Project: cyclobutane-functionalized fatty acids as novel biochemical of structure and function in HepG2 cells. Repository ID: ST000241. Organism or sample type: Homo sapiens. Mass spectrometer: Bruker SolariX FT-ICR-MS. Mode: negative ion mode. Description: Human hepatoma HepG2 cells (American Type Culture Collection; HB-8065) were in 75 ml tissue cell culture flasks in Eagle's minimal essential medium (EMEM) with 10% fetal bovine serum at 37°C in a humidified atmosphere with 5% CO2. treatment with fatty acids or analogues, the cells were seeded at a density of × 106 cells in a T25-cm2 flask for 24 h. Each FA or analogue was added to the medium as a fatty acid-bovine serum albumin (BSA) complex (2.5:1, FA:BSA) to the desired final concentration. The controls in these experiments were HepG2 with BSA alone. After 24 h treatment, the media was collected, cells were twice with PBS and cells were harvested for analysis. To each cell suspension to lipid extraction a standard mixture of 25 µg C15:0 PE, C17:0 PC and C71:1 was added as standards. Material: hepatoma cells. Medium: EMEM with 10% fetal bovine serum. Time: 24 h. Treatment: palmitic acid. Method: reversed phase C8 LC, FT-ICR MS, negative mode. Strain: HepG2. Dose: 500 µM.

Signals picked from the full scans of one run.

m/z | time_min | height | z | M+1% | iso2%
689.496 | 25.58 | 2.5e5 | - | - | -
1469.987 | 25.58 | 1.6e5 | 1 | 99 | -
714.449 | 25.58 | 1.5e5 | - | - | -
772.577 | 25.58 | 1.5e5 | - | - | -
1502.975 | 25.60 | 2.2e5 | - | - | -
1403.948 | 25.61 | 7.1e5 | 1 | 103 | 42
915.572 | 25.61 | 5.0e5 | - | - | -
1605.012 | 25.61 | 2.5e5 | 1 | 91 | -
1475.962 | 25.61 | 2.4e5 | - | - | -
889.557 | 25.63 | 4.2e6 | 1 | 52 | 15
827.543 | 25.63 | 8.5e5 | - | - | -
775.531 | 25.63 | 6.3e5 | - | - | -
1474.020 | 25.63 | 2.6e5 | - | - | -
296.540 | 25.63 | 2.5e5 | 3 | 47 | -
663.508 | 25.63 | 2.1e5 | 1 | 63 | -
1432.967 | 25.63 | 1.6e5 | - | - | -
1578.999 | 25.63 | 1.5e5 | - | - | -
1429.958 | 25.64 | 9.2e5 | 1 | 82 | -
714.469 | 25.64 | 6.3e5 | 1 | 44 | 24
726.492 | 25.64 | 6.0e5 | 1 | 39 | -
1445.988 | 25.64 | 2.0e5 | 1 | 98 | -
1417.015 | 25.64 | 2.0e5 | - | - | -
687.483 | 25.64 | 1.8e5 | - | - | -
824.524 | 25.66 | 1.8e5 | - | - | -
357.250 | 25.66 | 1.7e5 | - | - | -
782.477 | 25.66 | 1.6e5 | - | - | -
714.493 | 25.67 | 1.9e7 | 1 | 45 | 11
238.178 | 25.67 | 1.1e6 | 3 | 42 | -
1277.761 | 25.67 | 3.0e5 | 1 | 57 | -
828.545 | 25.67 | 2.9e5 | - | - | -
916.575 | 25.67 | 2.8e5 | 1 | 41 | -
1497.002 | 25.67 | 1.8e5 | - | - | -
357.262 | 25.69 | 2.9e5 | - | - | -
1501.971 | 25.69 | 2.3e5 | - | - | -
752.507 | 25.70 | 7.9e5 | 1 | 52 | -
1475.023 | 25.70 | 1.9e5 | - | - | -
1418.019 | 25.70 | 1.7e5 | - | - | -
1024.629 | 25.70 | 1.6e5 | 1 | 77 | -
1455.975 | 25.72 | 7.2e5 | 1 | 75 | 45
1251.747 | 25.72 | 2.1e5 | - | - | -
1528.995 | 25.72 | 1.6e5 | - | - | -
246.850 | 25.73 | 5.4e5 | - | - | -
1505.981 | 25.75 | 1.8e5 | 1 | 91 | -
853.557 | 25.76 | 2.8e5 | - | - | -
740.470 | 25.78 | 1.9e5 | 1 | 60 | -
1527.992 | 25.78 | 1.9e5 | - | - | -
1483.992 | 25.78 | 1.7e5 | - | - | -
741.537 | 25.78 | 1.6e5 | - | - | -
813.528 | 25.79 | 8.3e5 | 1 | 33 | 13
246.850 | 25.79 | 6.7e5 | - | - | -
740.543 | 25.79 | 1.6e5 | - | - | -
1555.008 | 25.79 | 1.4e5 | - | - | -
826.540 | 25.81 | 1.5e6 | - | - | -
852.554 | 25.81 | 4.4e5 | - | - | -
1473.007 | 25.81 | 2.2e5 | - | - | -
1481.983 | 25.82 | 2.9e5 | - | - | -
1444.027 | 25.82 | 2.4e5 | - | - | -
747.566 | 25.84 | 2.4e5 | - | - | -
1054.637 | 25.84 | 2.1e5 | 1 | 69 | -
778.517 | 25.84 | 2.1e5 | - | - | -
808.491 | 25.84 | 1.9e5 | - | - | -
812.525 | 25.85 | 1.7e6 | - | - | -
806.557 | 25.85 | 1.6e5 | - | - | -
722.498 | 25.87 | 3.3e5 | 1 | 40 | -
1522.018 | 25.88 | 1.6e5 | - | - | -
747.532 | 25.90 | 2.5e5 | - | - | -
246.851 | 25.91 | 4.7e5 | - | - | -
748.512 | 25.91 | 4.7e5 | 1 | 45 | -
263.524 | 25.91 | 1.9e5 | 3 | 41 | -
610.531 | 25.93 | 7.1e5 | 1 | 49 | 11
816.535 | 25.93 | 2.4e5 | - | - | -
762.385 | 25.93 | 1.5e5 | - | - | -
790.520 | 25.94 | 3.3e6 | 1 | 48 | 11
647.453 | 25.95 | 9.2e5 | 1 | 40 | -
1532.002 | 25.95 | 2.2e5 | 1 | 82 | -
817.538 | 25.95 | 2.0e5 | - | - | -
978.644 | 25.97 | 9.4e5 | 1 | 48 | 15
673.468 | 25.97 | 4.6e5 | 1 | 45 | -
1005.662 | 25.97 | 2.8e5 | - | - | -
790.540 | 25.97 | 2.1e5 | - | - | -
747.549 | 25.98 | 3.1e6 | 1 | 46 | -
249.198 | 25.98 | 2.0e5 | - | - | -
689.522 | 26.00 | 3.5e5 | 1 | 40 | -
774.511 | 26.00 | 2.4e5 | - | - | -
1004.658 | 26.01 | 3.5e5 | - | - | -
891.573 | 26.01 | 1.7e5 | - | - | -
1030.673 | 26.01 | 1.7e5 | 1 | 69 | -
838.539 | 26.03 | 4.7e5 | 1 | 59 | -
636.545 | 26.03 | 3.3e5 | 1 | 30 | -
613.494 | 26.07 | 2.8e6 | 1 | 36 | 10
204.508 | 26.07 | 1.7e5 | 3 | 42 | -
255.523 | 26.09 | 4.1e5 | - | - | -
816.601 | 26.09 | 2.9e5 | 1 | 41 | -
639.508 | 26.10 | 4.6e6 | 1 | 40 | 9
246.850 | 26.10 | 6.6e5 | - | - | -
1068.652 | 26.10 | 5.1e5 | 1 | 63 | 26
213.181 | 26.10 | 2.5e5 | 3 | 39 | -
1308.980 | 26.10 | 1.5e5 | - | - | -
702.493 | 26.12 | 4.7e5 | 1 | 47 | -
1361.004 | 26.12 | 2.4e5 | - | - | -
